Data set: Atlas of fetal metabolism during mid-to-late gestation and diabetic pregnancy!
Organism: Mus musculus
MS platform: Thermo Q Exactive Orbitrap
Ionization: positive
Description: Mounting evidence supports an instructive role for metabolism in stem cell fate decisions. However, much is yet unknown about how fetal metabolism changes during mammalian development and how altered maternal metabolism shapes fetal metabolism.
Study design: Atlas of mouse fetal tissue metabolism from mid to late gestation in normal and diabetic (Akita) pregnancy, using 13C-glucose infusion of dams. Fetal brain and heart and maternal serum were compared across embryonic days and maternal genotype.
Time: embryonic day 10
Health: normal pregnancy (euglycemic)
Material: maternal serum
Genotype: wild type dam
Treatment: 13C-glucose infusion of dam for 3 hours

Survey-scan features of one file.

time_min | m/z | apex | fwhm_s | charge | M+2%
11.37 | 162.125 | 2.0e4 | 21 | - | -
11.37 | 144.102 | 1.8e4 | 28 | - | -
11.37 | 223.090 | 1.2e4 | 21 | - | -
11.37 | 205.118 | 1.0e4 | 28 | - | -
11.37 | 281.128 | 9.9e3 | 21 | - | -
11.37 | 303.068 | 8.2e3 | 18 | - | -
11.37 | 177.076 | 7.6e3 | 29 | - | -
11.37 | 199.084 | 6.8e3 | 22 | - | -
11.37 | 310.930 | 6.8e3 | 39 | - | -
11.37 | 160.054 | 5.9e3 | 25 | - | -
11.37 | 163.075 | 4.1e3 | 39 | - | -
11.37 | 415.210 | 3.8e3 | 25 | - | -
11.43 | 269.976 | 1.2e4 | 56 | - | -
11.43 | 163.032 | 9.0e3 | 53 | - | -
11.43 | 161.102 | 7.9e3 | 18 | - | -
11.43 | 177.040 | 7.0e3 | 32 | - | -
11.43 | 160.023 | 5.5e3 | 28 | - | -
11.43 | 177.094 | 4.8e3 | 25 | - | -
11.43 | 375.937 | 4.3e3 | 29 | - | -
11.49 | 523.996 | 1.8e4 | 28 | - | -
11.49 | 250.037 | 1.4e4 | 18 | - | -
11.49 | 201.972 | 1.3e4 | 53 | - | -
11.49 | 261.120 | 1.3e4 | 42 | - | -
11.49 | 196.118 | 1.0e4 | 53 | - | -
11.49 | 178.099 | 8.7e3 | 36 | - | -
11.49 | 202.068 | 6.3e3 | 39 | - | -
11.49 | 165.070 | 5.6e3 | 59 | - | -
11.49 | 180.904 | 5.1e3 | 35 | - | -
11.49 | 171.120 | 5.0e3 | 39 | - | -
11.49 | 346.981 | 4.3e3 | 29 | - | -
11.55 | 288.948 | 2.3e4 | 53 | - | -
11.55 | 220.925 | 1.6e4 | 50 | - | -
11.55 | 186.944 | 1.2e4 | 32 | - | -
11.55 | 202.921 | 9.0e3 | 35 | - | -
11.55 | 198.001 | 8.1e3 | 53 | - | -
11.55 | 221.017 | 5.9e3 | 46 | - | -
11.55 | 219.983 | 5.7e3 | 39 | - | -
11.55 | 177.165 | 5.6e3 | 25 | - | -
11.55 | 354.035 | 5.5e3 | 39 | - | -
11.55 | 290.034 | 5.4e3 | 46 | - | -
